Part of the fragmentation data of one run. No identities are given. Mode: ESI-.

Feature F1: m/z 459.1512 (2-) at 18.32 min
<mz>245.091 459.154 217.350 217.323 60.655 378.981 436.235 200.170 59.839 331.205 152.979 55.457</mz>
<i>100 21 15 11 7 5 4 4 4 4 4 3</i>

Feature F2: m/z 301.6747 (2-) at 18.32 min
<mz>263.890 217.340 217.313 265.888 221.843 223.839 112.985 264.880 248.866 262.883 60.653 278.187 60.656 96.011 81.249 99.924 82.681 234.895 55.638 109.435 70.978 103.389</mz>
<i>100 81 63 59 54 36 32 30 27 27 24 23 22 21 21 19 19 19 18 17 17 17</i>

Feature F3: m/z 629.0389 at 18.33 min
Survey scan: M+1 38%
<mz>629.039 609.032 375.023 242.728 60.038 83.115</mz>
<i>100 3 2 2 1 1</i>

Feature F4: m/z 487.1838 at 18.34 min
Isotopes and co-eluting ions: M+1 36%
<mz>259.107 73.040 487.184 219.072 85.040 297.772</mz>
<i>100 55 53 24 9 6</i>

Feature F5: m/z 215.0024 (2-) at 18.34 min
<mz>125.872 157.862 182.859 194.987 218.089 126.880 166.993 122.893 170.870 60.620 195.005 159.042 186.898 61.987 147.006 78.918 153.128 54.350 212.809 109.333 167.007 226.168 64.054 83.921</mz>
<i>100 26 23 10 9 8 7 5 4 3 3 2 2 2 2 2 2 2 1 1 1 1 1 1</i>

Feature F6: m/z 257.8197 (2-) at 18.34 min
<mz>221.842 219.845 257.820 60.941</mz>
<i>100 47 3 1</i>

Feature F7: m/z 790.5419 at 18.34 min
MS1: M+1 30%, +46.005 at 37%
<mz>255.234 60.937 327.233 281.250 701.438 60.940 82.901</mz>
<i>100 81 67 60 56 47 31</i>

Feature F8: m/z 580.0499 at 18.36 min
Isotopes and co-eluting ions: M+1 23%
<mz>580.050 367.036 219.083 560.041 559.034 472.026 491.045 347.033 135.148</mz>
<i>100 9 3 2 2 1 1 1 1</i>

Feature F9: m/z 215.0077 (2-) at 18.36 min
<mz>125.872 157.862 182.859 194.987 126.880 166.993 219.082 128.995 195.006 60.590 122.893 219.056 159.042 170.871 61.987 78.918 181.158 120.921 153.128 87.095 75.142 50.284</mz>
<i>100 29 27 11 8 6 6 4 4 4 4 4 4 4 3 3 2 2 2 2 2 2</i>

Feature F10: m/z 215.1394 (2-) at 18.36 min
<mz>125.872 157.863 182.860 194.988 126.880 219.069 122.894 166.993 170.871 128.995 195.007 61.988 153.128 159.043 186.898 78.918 116.928 197.118 171.104 91.006 187.594 74.483 62.467 75.808</mz>
<i>100 26 20 9 7 5 5 5 4 3 3 2 2 2 2 2 2 1 1 1 1 1 1 1</i>

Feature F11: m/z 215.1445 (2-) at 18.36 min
<mz>125.872 157.863 182.859 194.987 219.306 126.880 166.992 170.870 128.995 122.893 195.007 61.987 159.042 60.581 219.283 186.898 197.119 153.128 224.061 61.520 87.758 115.898 127.905 62.181</mz>
<i>100 30 16 9 7 7 5 4 4 3 3 3 3 2 2 2 2 1 1 1 1 1 1 1</i>

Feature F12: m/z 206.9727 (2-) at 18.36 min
<mz>162.982 118.992 127.869 206.972 125.873 163.846 164.895 162.838 174.861 159.859 75.002 157.862 219.293 166.993 140.995 99.925 186.999 126.873 178.992 160.885 116.995 160.866 161.886 60.580</mz>
<i>100 52 34 27 20 15 13 13 9 8 6 5 4 2 2 2 2 2 2 1 1 1 1 1</i>

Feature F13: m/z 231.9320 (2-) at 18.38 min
<mz>99.925 175.942 115.920 187.942 186.934 127.869 116.928 143.952 100.933 129.936 144.923 142.943 181.898 84.938 147.947 159.860 218.924 157.931 60.942 204.884 113.941 185.950 85.946 159.041 141.936 128.927 183.893 185.926 53.175 85.500 90.074 165.136 83.101 160.046 52.092</mz>
<i>100 96 61 57 48 47 47 43 41 31 31 27 22 19 18 13 13 12 11 10 9 8 7 6 6 6 5 5 4 4 4 3 3 3 3</i>

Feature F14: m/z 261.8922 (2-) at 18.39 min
<mz>219.845 261.893 223.840 246.869 160.842 228.903 242.919 279.857 218.724 218.698 220.853 202.886 210.893 224.910 60.599 153.867 99.925 234.297 243.809 225.835 116.263 116.188 280.219 164.159 72.490 111.483</mz>
<i>100 55 47 43 28 21 19 17 10 9 9 8 8 8 6 6 5 5 4 4 4 4 3 3 3 3</i>

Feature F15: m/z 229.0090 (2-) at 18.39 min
<mz>229.010 80.916 181.897 125.873 218.708 209.003 100.925 99.925 204.884 188.997 92.995 182.954 157.862 185.058 202.888 142.992 60.596 246.932 78.623 50.281 62.706 100.643 138.964 140.996 54.835 53.028 53.608 50.947 50.832</mz>
<i>100 24 8 7 4 4 3 3 3 3 2 2 2 2 2 1 1 1 1 1 1 1 1 1 1 1 1 1 1</i>

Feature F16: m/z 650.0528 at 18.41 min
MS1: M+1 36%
<mz>650.051 213.014 435.026 436.023 301.705 60.942 348.021 387.024 368.018 200.770 101.969 254.129 190.234 165.803 195.238 58.034</mz>
<i>100 15 14 8 6 5 4 4 4 4 3 3 3 3 3 3</i>

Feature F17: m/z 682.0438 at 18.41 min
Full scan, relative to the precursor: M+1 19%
<mz>453.034 682.044 213.014 215.912 143.010 650.051 215.887 229.010 239.011 452.967 470.713 191.214 240.164 302.060 181.911</mz>
<i>100 52 37 35 18 12 9 8 7 7 4 4 4 4 4</i>

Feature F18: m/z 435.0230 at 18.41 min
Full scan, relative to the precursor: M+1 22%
<mz>435.023 215.898 152.995 327.004 347.012 415.018 395.007 215.868 78.957 174.955 60.943 374.993 263.261</mz>
<i>100 3 3 2 2 2 1 1 1 1 1 1 1</i>

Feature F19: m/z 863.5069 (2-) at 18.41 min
<mz>215.216 60.875 213.015 95.896 375.863 97.677 153.138 67.736 391.574 304.053 366.274 134.649 77.924</mz>
<i>100 20 15 9 8 7 7 7 7 7 7 7 6</i>

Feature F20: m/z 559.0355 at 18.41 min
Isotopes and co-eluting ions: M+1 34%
<mz>559.036 215.199 215.224 182.168 182.074 52.012</mz>
<i>100 20 5 2 2 2</i>

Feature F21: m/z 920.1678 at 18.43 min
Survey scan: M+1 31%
<mz>920.164 702.273 242.044 701.045 784.138 346.308 406.020 289.305 271.043</mz>
<i>100 86 62 61 59 51 51 45 42</i>

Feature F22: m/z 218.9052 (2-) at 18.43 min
<mz>174.990 201.834 160.841 170.987 172.883 129.867 198.982 158.892 61.987 199.000 184.877 175.037 190.992 132.990 202.887 201.879 186.888 142.897 60.579 178.992 157.885 166.866 144.130 128.870 87.246 95.129 86.472 161.857</mz>
<i>100 88 65 52 50 45 45 43 38 35 34 33 30 26 25 23 21 21 21 20 18 17 16 16 16 16 16 15</i>

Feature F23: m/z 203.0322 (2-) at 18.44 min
<mz>159.042 203.032 160.892 123.877 99.925 161.894 182.988 160.046 221.843 166.833 143.865 161.013 219.397 116.995 159.854 184.876 61.988 155.867 158.847</mz>
<i>100 35 15 4 3 3 3 2 2 2 2 2 1 1 1 1 1 1 1</i>

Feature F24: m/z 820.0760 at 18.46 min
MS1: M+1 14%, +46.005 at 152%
<mz>820.079 60.942 701.487 105.024</mz>
<i>100 39 31 18</i>

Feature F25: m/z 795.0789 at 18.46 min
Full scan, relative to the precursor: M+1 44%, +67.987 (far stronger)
<mz>795.077 650.394 558.695 587.518 409.265 96.103</mz>
<i>100 32 31 27 27 25</i>

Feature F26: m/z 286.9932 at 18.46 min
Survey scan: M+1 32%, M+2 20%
<mz>286.993 266.984 226.993 60.950 216.989 236.996 121.896</mz>
<i>100 16 6 6 4 4 3</i>

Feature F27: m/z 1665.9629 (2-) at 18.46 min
<mz>218.526 218.543 257.133 233.596 131.214</mz>
<i>100 26 22 21 20</i>

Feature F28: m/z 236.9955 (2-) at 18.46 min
<mz>236.997 216.990 218.525 186.998 218.500 217.010 168.000 162.893 60.604 59.156 52.264 147.634 102.691 166.870 111.127 57.123</mz>
<i>100 53 16 12 11 8 7 7 7 6 5 5 5 5 5 5</i>

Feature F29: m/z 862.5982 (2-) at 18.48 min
<mz>213.015 60.941 702.269 94.854 125.910 173.202 314.817 154.179 297.067 189.313 93.098 91.320 160.159 547.937 60.944 514.624 84.721</mz>
<i>100 69 64 36 34 32 31 31 31 30 30 30 30 29 28 28 28</i>

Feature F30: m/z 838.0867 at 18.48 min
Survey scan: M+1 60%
<mz>838.091 60.940 702.398 76.060 395.384</mz>
<i>100 95 86 41 40</i>

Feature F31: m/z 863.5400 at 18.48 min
<mz>301.706 213.014 702.457 60.944 60.941 143.135 359.662 65.020 170.114 85.877</mz>
<i>100 62 55 45 39 29 29 28 26 26</i>

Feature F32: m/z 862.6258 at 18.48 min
<mz>213.014 435.022 367.018 347.012 387.024 193.008 434.027 218.116 580.050 650.056 629.041 405.015 649.049 682.048 327.005 579.055 407.028 475.041 173.002 257.005</mz>
<i>100 32 21 15 12 10 8 8 8 6 5 5 5 4 4 4 4 3 3 3</i>

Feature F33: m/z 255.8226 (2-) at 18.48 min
<mz>219.845 217.850 218.114 112.985 255.822 201.835</mz>
<i>100 2 2 2 2 2</i>

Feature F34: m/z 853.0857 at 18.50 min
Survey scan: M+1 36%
<mz>853.091 213.015 60.941 701.964 765.966 85.013 216.982 223.850 758.603 193.227 89.948</mz>
<i>100 25 22 18 10 10 10 10 9 8 8</i>

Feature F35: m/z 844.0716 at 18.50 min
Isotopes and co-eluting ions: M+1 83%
<mz>301.703 470.233 88.073 746.015 313.884 428.212</mz>
<i>100 56 53 51 48 48</i>

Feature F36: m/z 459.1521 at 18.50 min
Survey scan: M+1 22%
<mz>245.091 459.150 216.983 301.705 404.880 160.841 68.076 60.983</mz>
<i>100 29 23 4 4 4 3 3</i>

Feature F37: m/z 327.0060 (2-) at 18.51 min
<mz>327.006 307.001 286.991 301.657 60.940 348.643 167.959 243.161 193.808 156.239 52.253 207.293 193.970 74.779 73.798</mz>
<i>100 26 9 6 4 2 2 2 2 2 2 2 2 2 2</i>

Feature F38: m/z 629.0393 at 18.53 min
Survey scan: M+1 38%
<mz>629.040 218.098 609.033 218.073 521.022 301.702 206.823 300.083 147.122 481.004 456.923 175.206 255.128 87.917 52.076</mz>
<i>100 4 2 2 1 1 1 1 1 1 1 1 1 1 1</i>

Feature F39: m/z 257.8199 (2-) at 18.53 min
<mz>221.842 219.845 215.567 257.821 215.541 60.807 203.831 222.850</mz>
<i>100 45 5 2 2 1 1 1</i>

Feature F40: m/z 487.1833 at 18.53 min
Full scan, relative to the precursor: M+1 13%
<mz>259.107 73.040 487.186 85.040 173.058 160.842</mz>
<i>100 66 47 8 8 7</i>

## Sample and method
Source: Danio rerio
Instrument: Thermo Q Exactive HF-X Orbitrap
Study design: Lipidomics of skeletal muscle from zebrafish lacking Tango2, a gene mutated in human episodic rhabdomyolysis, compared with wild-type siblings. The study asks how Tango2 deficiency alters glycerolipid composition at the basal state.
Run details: material: muscle; genotype: tango2 mutant; time: 4 weeks; method: reversed phase C18, positive/negative switching, lipidomics; chromatography: Reversed phase; ACQUITY UPLC BEH C18 (100 x 2.1mm,1.7um)
Project: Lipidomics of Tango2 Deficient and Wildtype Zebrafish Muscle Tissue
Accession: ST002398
